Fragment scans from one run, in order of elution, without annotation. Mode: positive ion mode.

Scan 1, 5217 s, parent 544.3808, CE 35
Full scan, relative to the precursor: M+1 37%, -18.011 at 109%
445.357 <100.0>, 526.477 <87.1>, 444.421 <77.4>, 515.428 <64.4>, 459.389 <59.3>, 525.442 <51.4>, 417.439 <46.0>, 498.504 <45.4>, 431.343 <42.7>, 458.464 <39.6>, 416.331 <38.2>, 516.444 <37.1>, 446.319 <32.1>, 430.455 <29.7>, 514.456 <26.5>, 460.341 <23.9>, 508.216 <23.7>, 434.503 <23.4>, 443.480 <22.9>, 418.386 <22.7>, 473.468 <21.7>, 528.460 <20.9>, 415.333 <20.8>, 512.277 <20.3>, 504.327 <19.7>, 429.426 <19.0>, 319.265 <18.9>, 403.281 <18.1>

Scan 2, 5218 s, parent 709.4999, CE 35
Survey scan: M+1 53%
691.563 <100.0>, 581.502 <98.9>, 653.500 <96.6>, 681.640 <92.6>, 583.516 <65.4>, 611.501 <60.1>, 582.516 <46.4>, 610.553 <41.8>, 692.606 <39.0>, 682.640 <38.4>, 567.501 <35.5>, 597.520 <32.3>, 654.636 <27.7>, 569.483 <26.8>, 555.543 <26.7>, 483.441 <24.7>, 625.579 <22.9>, 584.523 <21.8>, 497.288 <21.8>, 568.486 <18.8>, 680.714 <18.5>, 612.570 <17.6>, 565.537 <17.2>, 553.524 <16.3>, 443.347 <16.2>, 543.484 <16.0>, 554.619 <15.7>, 541.501 <15.6>

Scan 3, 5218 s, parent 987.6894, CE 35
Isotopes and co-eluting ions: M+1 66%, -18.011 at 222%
969.706 <100.0>, 859.556 <39.1>, 970.869 <36.4>, 931.717 <24.1>, 841.535 <20.9>, 951.746 <18.5>, 860.632 <12.5>, 932.770 <9.5>, 913.806 <9.2>, 959.845 <8.3>, 843.704 <8.1>, 941.828 <7.4>, 960.916 <6.8>, 845.650 <6.1>, 930.972 <6.0>, 952.813 <5.9>, 813.731 <5.6>, 933.913 <5.1>, 861.789 <4.9>, 571.599 <4.6>, 833.708 <4.4>, 842.657 <4.3>, 923.714 <4.1>, 914.835 <4.0>, 731.628 <4.0>, 673.348 <3.9>, 729.637 <3.9>, 942.780 <3.7>

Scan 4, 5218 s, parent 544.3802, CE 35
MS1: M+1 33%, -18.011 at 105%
526.449 <100.0>, 445.380 <60.6>, 515.447 <43.1>, 498.484 <41.2>, 444.345 <36.3>, 416.346 <32.5>, 459.370 <31.5>, 516.489 <30.6>, 525.491 <27.6>, 417.349 <26.2>, 431.346 <25.5>, 446.372 <21.2>, 434.405 <18.8>, 415.357 <18.7>, 430.399 <17.6>, 458.373 <16.8>, 418.365 <16.7>, 401.322 <14.3>, 487.471 <14.0>, 443.420 <13.2>, 473.427 <11.2>, 402.398 <11.1>, 460.334 <10.9>, 529.317 <10.8>, 403.321 <10.7>, 346.276 <10.1>, 432.354 <9.9>, 508.314 <9.9>

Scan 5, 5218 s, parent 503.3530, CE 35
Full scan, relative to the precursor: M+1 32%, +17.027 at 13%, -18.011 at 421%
485.402 <100.0>, 475.398 <19.5>, 361.286 <14.5>, 375.264 <11.8>, 405.381 <9.7>, 404.269 <9.7>, 357.308 <9.5>, 358.297 <9.2>, 359.375 <8.6>, 343.359 <8.6>, 418.295 <8.0>, 457.409 <7.3>, 377.374 <7.0>, 467.399 <6.6>, 419.332 <6.6>, 397.487 <6.4>, 474.343 <6.3>, 299.268 <5.9>, 261.163 <5.3>, 403.339 <5.3>, 471.162 <5.2>, 391.432 <5.2>, 447.367 <4.9>, 273.251 <4.7>, 473.354 <4.6>, 355.305 <4.6>, 235.160 <4.5>, 319.330 <4.5>

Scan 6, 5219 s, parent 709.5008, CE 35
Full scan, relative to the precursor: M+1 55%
691.599 <100.0>, 581.485 <93.8>, 653.586 <73.0>, 681.704 <69.4>, 583.538 <52.0>, 611.523 <51.8>, 582.568 <39.2>, 610.483 <34.2>, 681.097 <34.1>, 555.507 <31.5>, 597.496 <30.3>, 567.530 <30.3>, 682.620 <29.0>, 692.603 <26.8>, 625.547 <24.3>, 654.598 <22.8>, 569.511 <20.5>, 483.463 <18.7>, 553.490 <18.6>, 455.384 <15.7>, 539.552 <15.6>, 568.494 <15.5>, 469.385 <15.3>, 584.492 <14.6>, 612.469 <14.4>, 527.458 <14.2>, 511.479 <14.1>, 596.489 <13.9>

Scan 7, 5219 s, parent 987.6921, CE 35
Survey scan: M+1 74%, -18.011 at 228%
969.694 <100.0>, 859.674 <32.4>, 970.775 <32.2>, 931.698 <26.2>, 951.690 <16.9>, 841.701 <15.6>, 959.865 <10.3>, 941.823 <9.8>, 860.702 <8.3>, 913.702 <7.8>, 932.672 <7.2>, 833.614 <6.8>, 843.754 <6.2>, 861.744 <5.9>, 952.864 <5.8>, 960.961 <4.8>, 743.474 <4.7>, 815.809 <4.6>, 859.010 <4.3>, 942.895 <4.3>, 803.645 <4.0>, 845.848 <3.9>, 842.789 <3.8>, 731.696 <3.7>, 785.627 <3.6>, 715.598 <3.6>, 687.640 <3.5>, 825.725 <3.5>

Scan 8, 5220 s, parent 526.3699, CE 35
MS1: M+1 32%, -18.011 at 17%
470.433 <100.0>, 508.494 <94.1>, 398.335 <74.4>, 498.505 <55.4>, 372.395 <35.9>, 400.402 <26.1>, 412.380 <25.0>, 427.386 <22.8>, 384.373 <20.2>, 484.564 <18.9>, 428.394 <18.3>, 467.455 <15.1>, 480.505 <14.6>, 441.397 <13.9>, 426.415 <13.4>, 485.573 <11.9>, 496.505 <11.9>, 356.357 <11.3>, 399.365 <11.3>, 442.407 <11.2>, 382.387 <10.9>, 414.385 <10.7>, 296.320 <10.3>, 370.404 <9.8>, 380.369 <8.3>, 300.212 <8.1>, 358.360 <7.9>, 386.453 <7.9>

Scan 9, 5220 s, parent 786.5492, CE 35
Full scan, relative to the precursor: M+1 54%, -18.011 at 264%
767.623 <100.0>, 768.765 <80.4>, 686.540 <66.3>, 757.674 <61.7>, 687.632 <57.0>, 659.525 <53.8>, 658.486 <50.5>, 657.403 <37.5>, 758.668 <37.1>, 643.621 <31.1>, 729.649 <27.3>, 701.435 <25.9>, 688.533 <24.2>, 685.376 <23.9>, 743.846 <21.7>, 644.503 <20.8>, 559.531 <20.7>, 660.631 <19.6>, 672.557 <19.5>, 730.636 <18.1>, 616.566 <16.6>, 756.968 <16.3>, 769.868 <16.3>, 587.593 <15.7>, 573.396 <15.6>, 673.416 <15.2>, 669.534 <14.7>, 700.339 <14.1>

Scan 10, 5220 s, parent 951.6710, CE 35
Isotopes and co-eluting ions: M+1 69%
889.171 <100.0>, 888.148 <85.2>, 923.652 <71.1>, 912.204 <69.0>, 933.895 <59.3>, 937.054 <51.3>, 891.266 <35.4>, 913.171 <34.5>, 895.223 <32.8>, 795.675 <29.9>, 936.027 <29.3>, 890.221 <28.7>, 895.976 <26.0>, 852.650 <24.2>, 901.104 <22.2>, 930.515 <21.0>, 824.024 <20.5>, 905.768 <18.0>, 853.669 <18.0>, 929.690 <17.6>, 825.877 <17.6>, 697.670 <17.4>, 669.747 <17.2>, 894.312 <17.2>, 623.472 <16.3>, 932.903 <16.1>, 777.690 <15.9>, 934.787 <15.3>

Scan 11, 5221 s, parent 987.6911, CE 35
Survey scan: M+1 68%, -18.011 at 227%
969.675 <100.0>, 859.617 <34.9>, 970.774 <32.3>, 931.735 <21.7>, 841.597 <19.2>, 951.780 <18.5>, 913.597 <13.7>, 860.700 <12.8>, 959.893 <12.5>, 932.732 <7.9>, 843.666 <7.8>, 941.786 <6.7>, 842.574 <6.0>, 942.782 <5.7>, 930.954 <5.7>, 960.923 <5.5>, 952.858 <5.5>, 823.679 <5.4>, 815.724 <5.2>, 845.753 <5.2>, 831.713 <5.2>, 813.721 <5.0>, 833.693 <4.9>, 914.782 <4.7>, 803.658 <4.5>, 743.594 <4.2>, 715.669 <4.2>, 861.752 <4.1>

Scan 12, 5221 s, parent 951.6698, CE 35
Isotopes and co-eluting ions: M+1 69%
888.056 <100.0>, 889.272 <87.3>, 933.536 <66.4>, 913.189 <56.6>, 912.141 <48.7>, 823.687 <45.4>, 893.683 <43.9>, 825.602 <32.2>, 923.845 <29.5>, 824.512 <23.9>, 896.350 <21.5>, 923.209 <20.9>, 714.658 <20.3>, 725.549 <19.6>, 936.555 <19.2>, 895.587 <18.8>, 839.831 <18.7>, 934.588 <18.6>, 890.231 <18.2>, 797.537 <18.0>, 891.201 <16.6>, 769.715 <16.5>, 909.805 <16.1>, 795.847 <16.0>, 852.345 <15.3>, 853.631 <15.1>, 902.168 <14.5>, 865.456 <14.0>

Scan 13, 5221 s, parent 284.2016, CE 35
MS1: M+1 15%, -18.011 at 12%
157.010 <100.0>, 256.207 <77.0>, 156.103 <36.2>, 130.022 <22.6>, 200.083 <19.8>, 186.068 <18.6>, 254.168 <14.2>, 199.042 <13.9>, 266.225 <11.4>, 158.010 <10.5>, 172.039 <9.8>, 242.185 <8.5>, 185.067 <7.6>, 167.992 <7.0>, 170.105 <6.8>, 184.042 <5.0>, 121.995 <4.9>, 198.096 <4.8>, 144.033 <4.4>, 214.191 <4.3>, 171.039 <4.2>, 161.048 <3.9>, 174.141 <3.8>, 213.166 <3.7>, 182.064 <3.6>, 160.082 <3.1>

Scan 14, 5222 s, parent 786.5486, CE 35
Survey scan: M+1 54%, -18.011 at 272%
768.682 <100.0>, 658.545 <33.8>, 730.658 <20.5>, 758.695 <16.5>, 767.961 <14.0>, 750.629 <11.8>, 640.656 <11.0>, 632.491 <8.7>, 727.659 <8.7>, 687.465 <8.6>, 644.590 <8.0>, 757.889 <7.5>, 740.668 <7.0>, 729.753 <6.8>, 630.604 <6.6>, 688.593 <6.3>, 660.644 <6.1>, 712.611 <5.5>, 544.446 <5.3>, 744.597 <5.2>, 686.576 <5.2>, 602.590 <5.2>, 642.539 <5.1>, 659.646 <4.8>, 657.579 <4.8>, 584.583 <4.6>, 646.675 <4.6>, 673.529 <4.5>

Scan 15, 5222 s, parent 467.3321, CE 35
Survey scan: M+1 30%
369.311 <100.0>, 439.379 <67.8>, 449.449 <65.6>, 383.296 <59.1>, 368.253 <50.3>, 341.306 <43.4>, 355.297 <39.4>, 339.270 <32.4>, 382.322 <27.7>, 325.234 <22.9>, 397.373 <21.3>, 257.133 <21.2>, 271.253 <19.3>, 425.424 <17.6>, 437.471 <17.3>, 243.228 <17.2>, 283.121 <17.1>, 367.310 <16.9>, 241.107 <16.5>, 353.395 <16.2>, 313.340 <16.1>, 327.301 <15.9>, 255.187 <14.7>, 269.208 <14.4>, 351.399 <14.2>, 438.291 <13.0>, 285.247 <12.9>, 229.207 <12.8>

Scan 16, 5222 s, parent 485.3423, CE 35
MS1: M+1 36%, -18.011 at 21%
467.514 <100.0>, 457.399 <61.1>, 343.285 <39.9>, 387.340 <38.3>, 359.305 <34.9>, 357.272 <29.9>, 373.358 <21.4>, 401.350 <20.8>, 331.287 <19.5>, 386.272 <19.5>, 369.318 <17.7>, 429.486 <17.2>, 341.315 <15.9>, 259.196 <15.1>, 383.432 <13.6>, 243.207 <13.3>, 345.314 <12.1>, 257.140 <11.3>, 231.128 <11.1>, 247.121 <11.0>, 319.264 <10.9>, 217.106 <10.9>, 415.488 <10.1>, 439.406 <9.9>, 233.134 <9.9>, 317.331 <9.8>, 271.241 <9.8>, 315.350 <9.8>

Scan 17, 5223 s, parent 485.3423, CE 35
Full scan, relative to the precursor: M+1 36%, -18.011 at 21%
467.408 <100.0>, 457.456 <86.7>, 468.387 <68.1>, 387.320 <67.6>, 359.317 <52.8>, 343.329 <47.1>, 458.439 <46.4>, 357.344 <34.7>, 401.382 <29.5>, 373.313 <28.8>, 386.306 <28.1>, 360.390 <25.4>, 358.332 <25.1>, 429.402 <25.0>, 341.296 <24.7>, 331.326 <24.3>, 344.283 <23.7>, 388.318 <23.6>, 369.348 <23.3>, 345.320 <21.6>, 259.216 <20.1>, 233.137 <18.3>, 245.256 <18.2>, 243.201 <18.1>, 257.211 <17.4>, 271.285 <16.5>, 456.199 <16.3>, 430.411 <16.3>

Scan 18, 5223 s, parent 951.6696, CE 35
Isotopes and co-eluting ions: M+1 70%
888.127 <100.0>, 889.089 <87.1>, 912.141 <78.0>, 933.586 <49.0>, 923.744 <45.8>, 823.843 <43.2>, 913.083 <36.4>, 936.096 <33.0>, 895.911 <29.1>, 890.166 <28.2>, 891.378 <28.1>, 928.188 <22.3>, 838.934 <20.6>, 853.561 <18.7>, 915.081 <18.0>, 922.683 <17.3>, 934.265 <17.2>, 767.655 <16.7>, 916.345 <16.5>, 852.668 <15.0>, 824.882 <14.8>, 783.804 <14.8>, 581.667 <14.3>, 809.682 <14.1>, 939.292 <13.7>, 919.321 <13.7>, 799.033 <13.2>, 699.807 <12.8>

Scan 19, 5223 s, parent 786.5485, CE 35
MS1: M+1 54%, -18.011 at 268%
767.629 <100.0>, 757.676 <96.5>, 768.743 <70.1>, 758.750 <60.3>, 659.527 <53.2>, 686.503 <51.7>, 687.616 <46.3>, 658.590 <46.0>, 657.642 <38.3>, 643.613 <25.9>, 729.721 <24.6>, 701.478 <24.5>, 672.844 <23.1>, 588.670 <22.7>, 644.708 <22.7>, 769.674 <22.5>, 646.531 <20.5>, 673.792 <18.6>, 645.486 <16.9>, 573.535 <16.0>, 759.807 <15.5>, 574.549 <15.1>, 730.676 <14.8>, 674.594 <14.6>, 661.820 <14.4>, 642.857 <14.1>, 688.402 <14.1>, 443.389 <13.7>

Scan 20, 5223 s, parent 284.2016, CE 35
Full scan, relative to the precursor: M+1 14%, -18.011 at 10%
157.032 <100.0>, 256.190 <74.1>, 156.031 <30.1>, 129.978 <23.5>, 200.093 <21.5>, 186.101 <17.2>, 199.086 <13.4>, 254.207 <12.5>, 172.052 <11.0>, 266.181 <10.7>, 242.183 <10.0>, 158.101 <9.5>, 170.169 <7.4>, 185.025 <6.4>, 167.995 <6.1>, 198.054 <6.1>, 184.029 <5.2>, 122.057 <5.1>, 174.101 <4.0>, 161.099 <4.0>, 214.184 <4.0>, 182.167 <3.4>, 160.066 <3.3>, 144.019 <3.3>, 171.055 <3.3>, 213.118 <3.0>

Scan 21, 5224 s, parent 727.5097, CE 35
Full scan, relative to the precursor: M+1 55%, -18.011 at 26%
709.579 <100.0>, 599.452 <63.7>, 671.516 <61.0>, 699.627 <29.4>, 601.499 <22.5>, 573.522 <16.2>, 585.452 <15.8>, 681.651 <15.1>, 583.617 <12.5>, 581.547 <12.5>, 629.537 <11.2>, 571.546 <11.2>, 615.534 <9.4>, 543.576 <9.2>, 557.378 <9.0>, 628.485 <8.8>, 457.398 <8.1>, 587.577 <7.8>, 501.466 <7.6>, 471.450 <7.6>, 653.627 <7.3>, 529.563 <7.2>, 611.621 <7.2>, 443.414 <7.0>, 455.413 <7.0>, 445.478 <6.9>, 483.443 <6.9>, 487.466 <6.8>

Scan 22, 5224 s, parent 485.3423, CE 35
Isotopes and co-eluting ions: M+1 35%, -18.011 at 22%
467.470 <100.0>, 457.404 <76.1>, 343.311 <44.6>, 387.380 <38.6>, 359.311 <35.1>, 357.299 <26.7>, 401.381 <23.1>, 386.361 <22.1>, 373.358 <20.6>, 429.313 <20.6>, 331.319 <19.4>, 369.292 <17.6>, 341.295 <16.4>, 259.145 <15.9>, 245.070 <14.1>, 345.423 <13.1>, 383.392 <13.0>, 439.320 <12.6>, 233.190 <12.3>, 217.189 <12.3>, 456.222 <12.0>, 301.252 <11.2>, 243.131 <11.1>, 355.301 <11.1>, 317.368 <11.1>, 261.244 <10.6>, 257.195 <10.3>, 273.270 <10.2>

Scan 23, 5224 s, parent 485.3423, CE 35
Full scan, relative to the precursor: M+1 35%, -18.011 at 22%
468.392 <100.0>, 467.420 <85.9>, 457.433 <72.7>, 387.326 <62.2>, 458.435 <53.0>, 343.307 <51.7>, 359.311 <48.6>, 357.339 <31.6>, 401.299 <31.1>, 344.335 <30.7>, 360.384 <30.5>, 358.303 <30.2>, 386.326 <29.6>, 388.341 <28.4>, 373.277 <26.7>, 369.372 <25.3>, 331.354 <25.2>, 429.499 <22.3>, 374.351 <21.7>, 259.180 <21.1>, 341.338 <20.3>, 430.480 <19.4>, 245.217 <17.9>, 402.417 <17.7>, 257.146 <17.2>, 456.278 <17.2>, 243.169 <16.6>, 342.292 <16.3>

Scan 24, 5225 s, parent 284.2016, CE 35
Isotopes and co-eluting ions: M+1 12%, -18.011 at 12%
157.004 <100.0>, 256.222 <75.2>, 156.054 <32.4>, 129.967 <24.0>, 200.088 <21.2>, 186.033 <15.7>, 199.092 <13.0>, 254.197 <12.5>, 266.191 <12.5>, 158.067 <10.9>, 172.026 <10.5>, 242.255 <9.3>, 185.099 <7.9>, 170.017 <6.9>, 168.112 <6.8>, 198.063 <6.0>, 184.168 <5.4>, 182.074 <4.9>, 213.094 <4.1>, 214.162 <4.1>, 122.014 <4.0>, 174.000 <3.6>, 144.088 <3.5>, 171.111 <3.5>, 161.022 <3.3>, 160.096 <3.3>, 228.255 <3.2>

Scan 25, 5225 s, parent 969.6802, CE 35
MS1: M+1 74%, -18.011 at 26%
952.675 <100.0>, 914.680 <55.7>, 842.686 <51.6>, 953.785 <28.4>, 942.891 <26.3>, 843.708 <19.8>, 844.679 <17.0>, 915.740 <16.7>, 924.769 <15.6>, 841.891 <13.3>, 942.285 <12.9>, 943.823 <12.8>, 816.719 <12.5>, 828.715 <11.7>, 814.684 <11.5>, 896.790 <11.3>, 824.749 <10.9>, 826.676 <10.8>, 815.783 <9.8>, 872.655 <9.5>, 913.693 <9.0>, 786.698 <8.9>, 858.668 <8.2>, 934.667 <8.0>, 800.671 <7.2>, 871.642 <7.1>, 798.722 <7.0>, 744.689 <6.8>

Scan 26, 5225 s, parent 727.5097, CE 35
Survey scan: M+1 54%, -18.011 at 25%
709.544 <100.0>, 599.445 <67.0>, 671.597 <51.9>, 699.538 <40.1>, 601.515 <22.5>, 573.551 <16.1>, 585.513 <15.4>, 583.539 <14.6>, 581.476 <12.9>, 670.988 <12.7>, 681.726 <12.6>, 571.519 <12.2>, 615.521 <10.7>, 543.499 <10.1>, 628.589 <8.9>, 529.404 <8.7>, 629.542 <8.6>, 555.580 <8.1>, 691.651 <8.0>, 473.369 <7.6>, 445.370 <7.5>, 653.800 <7.5>, 557.521 <7.0>, 471.455 <7.0>, 487.484 <7.0>, 501.494 <6.9>, 611.582 <6.7>, 457.394 <6.6>

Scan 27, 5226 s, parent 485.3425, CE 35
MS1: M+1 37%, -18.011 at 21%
467.425 <100.0>, 457.410 <86.2>, 387.373 <45.3>, 359.404 <45.1>, 343.238 <40.8>, 357.152 <33.8>, 401.407 <30.9>, 386.421 <24.1>, 331.307 <24.0>, 373.345 <21.8>, 259.098 <20.6>, 369.393 <19.3>, 429.445 <19.1>, 341.381 <17.0>, 371.307 <15.5>, 243.116 <15.3>, 245.119 <14.0>, 415.460 <13.7>, 456.408 <12.9>, 219.154 <12.9>, 355.422 <12.3>, 255.220 <12.3>, 231.208 <12.0>, 455.534 <11.9>, 345.266 <11.7>, 347.343 <11.5>, 319.343 <11.5>, 261.243 <11.4>

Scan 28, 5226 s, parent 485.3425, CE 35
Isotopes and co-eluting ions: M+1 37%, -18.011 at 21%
467.417 <100.0>, 468.402 <75.4>, 457.437 <70.6>, 387.358 <53.8>, 359.330 <46.7>, 343.316 <44.8>, 458.458 <42.8>, 357.323 <34.4>, 386.442 <34.0>, 401.385 <29.4>, 358.376 <29.2>, 373.301 <25.8>, 344.320 <24.1>, 259.199 <23.2>, 369.379 <22.2>, 388.344 <22.2>, 331.291 <21.9>, 360.346 <21.5>, 341.290 <21.3>, 245.164 <18.8>, 243.180 <18.5>, 429.438 <18.4>, 456.221 <16.7>, 345.320 <16.4>, 430.490 <16.0>, 319.342 <14.8>, 383.356 <14.8>, 247.222 <14.7>

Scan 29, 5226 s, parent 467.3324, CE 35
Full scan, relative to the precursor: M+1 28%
369.328 <100.0>, 439.402 <72.0>, 449.405 <69.3>, 383.336 <57.8>, 368.301 <45.8>, 341.356 <42.5>, 355.317 <40.8>, 339.313 <30.3>, 382.317 <25.1>, 325.210 <24.7>, 397.354 <23.4>, 257.257 <20.4>, 367.371 <20.3>, 271.287 <19.6>, 255.265 <17.3>, 243.276 <16.7>, 283.108 <16.6>, 425.386 <16.5>, 353.327 <16.0>, 351.290 <15.4>, 327.323 <15.0>, 285.298 <15.0>, 241.134 <14.8>, 438.215 <14.7>, 411.372 <14.0>, 269.231 <14.0>, 229.154 <12.6>, 437.309 <12.4>

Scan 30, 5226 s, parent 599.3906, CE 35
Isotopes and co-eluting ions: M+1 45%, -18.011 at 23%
581.492 <100.0>, 571.492 <87.8>, 501.402 <58.8>, 500.367 <51.0>, 473.320 <51.0>, 471.404 <37.7>, 487.468 <36.5>, 515.465 <28.7>, 558.406 <27.1>, 457.475 <25.5>, 472.399 <24.7>, 459.494 <24.6>, 445.381 <24.3>, 582.578 <24.2>, 514.483 <22.9>, 557.498 <22.3>, 543.516 <21.7>, 572.453 <21.4>, 570.439 <20.9>, 486.341 <20.3>, 569.290 <19.6>, 485.416 <18.1>, 553.591 <17.5>, 431.400 <17.3>, 474.361 <17.1>, 576.136 <16.2>, 469.369 <15.5>, 443.359 <15.3>

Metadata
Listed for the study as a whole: Petroselinum crispum, blank sample
Mass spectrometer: LTQ-FT (Thermo Fisher Scientific)
This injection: cultivar: Paramount; tissue: root; organism: Petroselinum crispum
Data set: LC-MS analysis of parsley
Repository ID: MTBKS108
